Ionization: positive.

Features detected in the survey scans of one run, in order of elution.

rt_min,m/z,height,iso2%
11.81,131.981,2.0e0,-
11.82,147.970,5.1e0,-
11.83,226.951,3.0e0,-
11.84,138.976,4.4e0,-
11.85,141.990,1.7e1,-
11.86,169.982,1.0e1,-
11.86,279.236,1.8e1,-
11.86,187.973,5.1e0,-
11.87,279.242,2.0e1,-
11.87,528.405,1.5e1,-
11.87,100.011,7.9e0,-
11.87,125.973,7.7e0,-
11.87,547.375,2.0e0,-
11.88,110.527,4.7e0,-
11.89,113.015,1.9e1,-
11.89,149.992,4.1e0,-
11.89,437.340,4.1e0,-
11.89,174.959,3.0e0,-
11.90,572.449,8.1e0,-
11.90,102.133,7.1e0,-
11.90,126.959,5.1e0,-
11.90,110.954,4.1e0,-
11.91,165.987,1.5e1,-
11.92,379.308,3.4e1,-
11.92,468.383,1.2e1,-
11.92,102.030,8.1e0,-
11.92,163.997,7.1e0,-
11.92,124.959,4.1e0,-
11.92,497.367,4.1e0,-
11.92,434.237,3.0e0,-
11.93,484.386,3.2e1,-
11.93,130.972,2.3e1,-
11.93,424.371,1.8e1,-
11.94,143.961,3.7e1,-
11.94,380.342,3.6e1,-
11.94,396.335,2.6e1,-
11.94,423.342,2.3e1,-
11.94,291.263,1.6e1,-
11.94,142.991,1.4e1,-
11.94,498.405,1.3e1,-
11.95,411.359,9.1e0,-
11.95,101.513,6.1e0,-
11.95,513.448,3.0e0,-
11.96,366.323,3.2e1,-
11.96,498.416,1.4e1,-
11.96,188.978,7.1e0,-
11.96,437.358,5.1e0,-
11.97,242.885,9.1e0,-
11.97,253.055,4.1e0,-
11.97,482.394,3.0e0,-
11.97,393.795,2.0e0,-
11.97,145.957,1.1e1,-
11.97,101.071,1.0e1,-
11.97,149.971,4.4e0,-
11.98,184.989,3.0e1,-
11.98,101.969,3.0e0,-
11.98,103.513,2.0e0,-
11.99,111.522,3.5e1,-
11.99,186.961,3.5e1,-
11.99,528.418,1.4e1,-
11.99,159.974,8.1e0,-
11.99,455.295,8.1e0,-
12.00,130.967,2.6e1,-
12.00,484.397,1.7e1,-
12.00,110.525,4.1e0,-
12.00,246.878,4.1e0,-
12.02,260.902,4.1e0,-
12.02,423.335,1.5e1,-
12.02,114.013,7.1e0,-
12.03,165.984,1.4e1,-
12.03,102.129,5.1e0,-
12.05,140.994,2.6e1,-
12.06,484.388,2.7e1,-
12.06,100.013,1.7e1,-
12.06,224.993,7.2e0,-
12.06,597.306,4.1e0,-
12.07,112.518,1.7e1,-
12.07,313.244,1.2e1,-
12.07,349.310,1.2e1,-
12.07,158.005,7.5e0,-
12.07,543.457,2.0e0,-
12.08,277.195,1.1e1,-
12.08,111.746,4.1e0,-
12.08,182.195,3.0e0,-
12.08,141.001,2.4e1,-
12.08,124.964,7.1e0,-
12.08,103.508,2.0e0,-
12.09,115.970,2.5e1,-
12.09,138.983,1.1e1,-
12.09,137.971,1.0e1,-
12.09,102.506,5.1e0,-
12.10,112.965,9.1e0,-
12.10,358.261,5.1e0,-
12.10,146.980,4.1e0,-
12.10,251.200,2.0e0,-
12.11,357.270,3.8e1,-
12.11,410.351,2.6e1,-
12.11,111.648,3.0e0,-
12.12,128.953,2.5e1,-
12.12,291.256,1.2e1,-
12.12,131.970,5.1e0,-
12.12,119.962,4.1e0,-
12.13,497.350,2.8e1,-
12.13,533.370,7.1e0,-
12.13,493.300,4.1e0,-
12.14,109.526,5.1e0,-
12.14,160.981,5.1e0,-
12.14,185.997,3.0e0,-
12.15,440.369,2.7e1,-
12.15,454.393,1.9e1,-
12.15,371.285,1.5e1,-
12.15,372.294,4.1e0,-
12.15,171.992,4.1e0,-
12.16,109.026,6.1e0,-
12.17,114.966,4.1e0,-
12.18,165.990,2.0e1,-
12.18,100.012,1.1e1,-
12.18,493.317,7.1e0,-
12.19,241.891,3.1e1,-
12.19,159.964,9.1e0,-
12.19,337.300,6.1e0,-
12.19,362.815,6.1e0,-
12.19,424.355,1.5e1,-
12.19,112.970,8.1e0,-
12.19,100.955,5.1e0,-
12.20,366.328,2.8e1,-
12.20,396.341,1.5e1,-
12.20,101.009,6.1e0,-
12.21,115.969,2.6e1,-
12.21,523.364,1.3e1,-
12.21,117.958,1.1e1,-
12.22,401.297,2.9e1,-
12.22,498.363,1.0e1,-
12.22,101.507,9.1e0,-
12.22,102.035,7.1e0,-
12.22,108.971,4.1e0,-
12.22,146.983,4.1e0,-
12.23,114.015,8.1e0,-
12.23,358.281,6.6e0,-
12.23,350.316,5.1e0,-
12.24,113.017,2.0e1,-
12.24,169.981,5.4e0,-
12.24,102.129,5.1e0,-
12.24,304.908,2.0e0,-
12.24,243.887,1.3e1,-
12.24,391.303,4.9e0,-
12.25,109.518,3.0e0,-
12.25,600.562,2.0e0,-
12.26,561.438,5.1e0,-
12.27,100.016,1.3e1,-
12.29,241.889,2.2e1,-
12.29,117.962,1.7e1,-
12.30,459.347,5.1e0,-
12.30,102.511,4.5e0,-
12.30,163.985,4.1e0,-
12.30,415.297,9.1e0,-
12.30,102.009,4.1e0,-
12.31,101.071,1.1e1,-
12.33,165.983,1.6e1,-
12.34,145.952,2.0e1,-
12.34,101.511,1.2e1,-
12.34,417.229,3.0e0,-
12.35,497.348,1.5e1,-
12.35,415.297,9.1e0,-
12.35,110.523,6.1e0,-
12.35,119.959,3.0e0,-
12.35,340.364,7.1e0,-
12.35,159.968,7.1e0,-
12.35,100.185,2.0e0,-
12.36,126.970,5.1e0,-
12.37,156.993,1.1e1,-
12.37,102.507,5.1e0,-
12.38,243.890,1.8e1,-
12.38,101.011,1.3e1,-
12.40,111.525,3.5e1,-
12.41,182.979,2.8e1,-
12.41,100.012,1.3e1,-
12.41,140.961,1.2e1,-
12.41,171.994,6.9e0,-
12.41,315.896,4.1e0,-
12.41,115.966,2.6e1,-
12.41,556.434,7.1e0,-
12.42,113.020,1.9e1,-
12.42,110.518,9.1e0,-
12.42,127.975,4.1e0,-
12.44,142.993,1.2e1,-
12.44,124.953,4.1e0,-
12.45,138.968,1.1e1,-
12.45,146.979,7.1e0,-
12.45,114.970,6.0e0,-
12.45,278.041,2.0e0,-
12.46,130.964,1.2e1,-
12.46,239.900,4.1e0,-
12.47,149.025,2.3e1,-
12.47,137.964,1.0e1,-
12.47,301.149,1.0e1,-
12.49,149.031,1.9e1,-
12.49,112.964,1.0e1,-
12.49,144.989,7.1e0,-
12.49,147.934,4.1e0,-
